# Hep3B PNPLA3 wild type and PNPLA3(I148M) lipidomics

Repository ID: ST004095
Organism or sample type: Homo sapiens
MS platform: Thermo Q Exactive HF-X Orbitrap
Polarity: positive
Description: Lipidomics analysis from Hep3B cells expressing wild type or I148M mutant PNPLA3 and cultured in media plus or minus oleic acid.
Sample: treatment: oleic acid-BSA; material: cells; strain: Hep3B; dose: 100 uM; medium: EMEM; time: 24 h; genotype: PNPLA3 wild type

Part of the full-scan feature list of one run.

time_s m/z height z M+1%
876 828.574 8.8e5 - -
876 892.605 7.3e5 - -
877 845.609 1.5e6 - -
877 811.100 9.8e5 - -
877 837.237 9.6e5 - -
877 789.007 7.6e5 - -
877 1586.206 6.1e5 - -
877 848.616 3.0e6 1 59
877 788.726 1.7e6 - -
877 794.622 8.7e5 - -
877 790.706 7.2e5 - -
878 1598.204 8.8e5 - -
878 946.572 7.9e5 - -
878 904.601 7.7e5 1 52
878 891.665 6.2e5 - -
878 736.575 6.1e5 - -
878 886.627 5.6e5 - -
879 565.566 7.3e6 1 36
879 587.548 1.3e6 - -
879 747.608 1.3e6 - -
879 571.461 7.9e5 - -
879 872.567 7.5e5 1 45
879 820.593 7.4e5 - -
879 859.672 6.0e5 - -
879 766.574 5.7e5 - -
880 795.125 2.0e6 - -
880 809.643 7.6e5 - -
880 859.251 6.9e5 - -
882 832.654 2.2e6 - -
882 782.653 2.1e6 1 50
882 659.513 6.0e5 - -
883 662.572 1.6e6 1 63
883 655.565 7.6e5 1 57
883 788.481 7.4e5 - -
883 947.575 6.8e5 - -
883 764.640 6.5e5 1 48
884 807.635 5.9e6 1 44
884 839.634 1.7e6 - -
884 804.634 1.4e6 1 72
884 1120.770 6.5e5 1 72
884 1333.833 1.2e6 1 98
884 809.587 6.8e5 - -
884 214.377 6.3e5 - -
885 1311.852 2.8e6 1 87
885 1328.878 1.5e6 1 74
885 890.663 1.1e6 - -
885 862.629 8.2e5 1 62
886 688.587 4.3e6 1 51
886 693.543 2.3e6 1 43
886 709.518 1.4e6 1 37
886 712.587 1.0e6 1 48
886 671.561 8.4e5 1 46
886 744.554 7.9e5 - -
886 667.528 7.9e5 1 64
886 339.289 7.8e5 - -
886 1251.831 7.2e5 1 75
887 717.546 5.7e5 - -
888 988.730 1.1e6 - -
888 214.372 5.6e5 - -
889 788.662 2.3e6 - -
889 580.566 7.9e5 1 48
890 602.548 9.3e5 1 37
890 568.566 7.3e5 - -
891 707.499 1.8e6 1 57
892 686.573 4.6e6 1 49
892 745.656 3.9e6 1 45
892 691.527 3.6e6 1 54
892 562.556 9.0e5 1 38
892 753.612 8.3e5 - -
893 729.661 1.9e6 1 46
893 341.305 7.0e5 - -
894 725.687 6.8e5 1 60
894 1005.855 1.2e6 1 75
894 1027.913 1.1e6 1 79
894 617.511 7.0e5 1 45
894 1175.813 6.5e5 1 74
895 227.070 1.4e6 - -
896 1156.769 4.7e6 1 69
896 776.616 2.9e6 1 47
896 630.618 1.5e6 1 56
896 1116.777 1.3e6 1 83
896 783.572 1.0e6 - -
896 708.609 8.6e5 - -
896 614.587 7.0e5 1 62
896 734.606 6.6e5 - -
897 1151.814 5.7e6 1 66
897 723.602 3.7e6 1 54
897 831.694 2.1e6 1 51
897 632.597 7.5e5 1 40
897 654.580 6.9e5 1 51
897 868.607 6.6e5 1 63
899 693.543 7.4e6 1 46
899 709.517 2.8e6 1 46
899 762.656 2.7e6 - -
899 707.605 1.8e6 - -
899 671.561 1.6e6 1 38
902 761.651 5.6e6 - -
902 799.602 1.7e6 - -
902 415.320 1.2e6 1 27
902 796.666 1.1e6 1 50
902 818.645 8.1e5 1 42
902 763.659 6.8e5 - -
902 271.151 6.6e5 - -
902 1416.126 6.1e5 1 128
903 735.533 6.3e6 1 51
903 697.576 4.0e6 1 48
903 821.651 2.9e6 - -
903 741.614 2.3e6 1 50
903 794.567 1.6e6 1 50
903 828.692 1.4e6 - -
903 631.565 1.3e6 1 46
903 706.537 7.7e5 - -
903 352.246 7.0e5 - -
904 822.638 2.1e6 1 58
904 1484.919 1.9e6 1 85
904 1314.081 1.2e6 1 100
904 1288.067 6.3e5 1 52
904 679.570 5.9e5 1 49
904 1337.867 1.0e6 1 74
905 764.641 5.6e5 1 66
906 804.590 6.7e6 1 49
906 829.686 1.1e6 1 49
906 1354.893 7.9e5 1 54
906 606.582 7.1e5 - -
906 285.242 6.2e5 - -
907 591.496 7.4e6 1 48
907 607.470 2.1e6 1 44
907 1160.002 1.7e6 1 80
907 1150.785 1.1e6 1 72
907 848.615 8.8e5 1 62
907 668.583 7.2e5 - -
907 1201.993 7.2e5 1 78
907 588.572 5.9e5 - -
908 551.503 7.2e6 1 37
908 1281.841 5.0e6 1 74
908 825.618 1.8e6 1 51
908 482.405 1.6e6 - -
908 1156.051 6.2e5 - -
909 1181.063 5.0e6 1 76
909 1125.798 3.7e6 1 54
909 679.481 2.1e6 - -
909 1228.007 1.7e6 1 77
909 1090.761 1.3e6 1 66
909 668.617 1.1e6 - -
910 595.529 4.9e6 1 47
910 680.481 2.1e6 - -
910 1130.753 1.9e6 1 66
910 604.601 1.3e6 1 45
910 615.487 7.8e5 - -
910 608.149 6.1e5 - -
910 617.011 5.8e5 - -
911 526.431 1.8e6 - -
911 468.389 8.8e5 - -
911 986.885 8.0e5 - -
911 246.243 6.5e5 - -
912 663.453 4.1e6 1 46
912 688.587 3.2e6 1 58
912 676.588 8.1e5 1 38
912 760.644 6.5e5 - -
913 666.602 2.0e6 - -
913 367.320 1.3e6 1 32
913 1254.024 1.3e6 1 77
913 584.473 1.1e6 - -
913 646.539 1.0e6 - -
914 214.372 1.1e6 - -
914 723.511 8.7e5 - -
914 724.514 7.3e5 - -
914 1000.901 7.2e5 1 73
914 644.561 6.4e5 - -
914 638.873 5.8e5 - -
914 265.252 2.6e6 1 26
914 711.514 1.3e6 1 53
914 247.242 1.1e6 - -
914 1301.019 6.8e5 - -
914 679.634 6.0e5 - -
914 634.875 5.7e5 - -
915 705.497 2.2e6 1 42
915 614.484 1.9e6 - -
915 1280.038 1.6e6 1 96
915 658.510 1.6e6 - -
915 643.313 1.3e6 - -
915 633.882 1.3e6 - -
915 700.607 1.1e6 - -
915 689.521 8.6e5 - -
915 341.123 7.3e5 - -
915 337.470 7.2e5 - -
915 239.149 5.8e5 - -
915 644.327 5.6e5 - -
916 214.376 1.0e6 - -
916 672.526 8.9e5 - -
916 716.552 8.3e5 - -
916 770.650 7.0e5 1 65
916 776.574 5.6e5 - -
917 798.600 5.6e6 1 53
917 972.734 4.2e6 1 68
917 361.273 2.9e6 1 33
917 1283.112 2.3e6 1 92
917 846.637 1.5e6 1 69
917 287.237 1.4e6 - -
917 269.226 7.8e5 - -
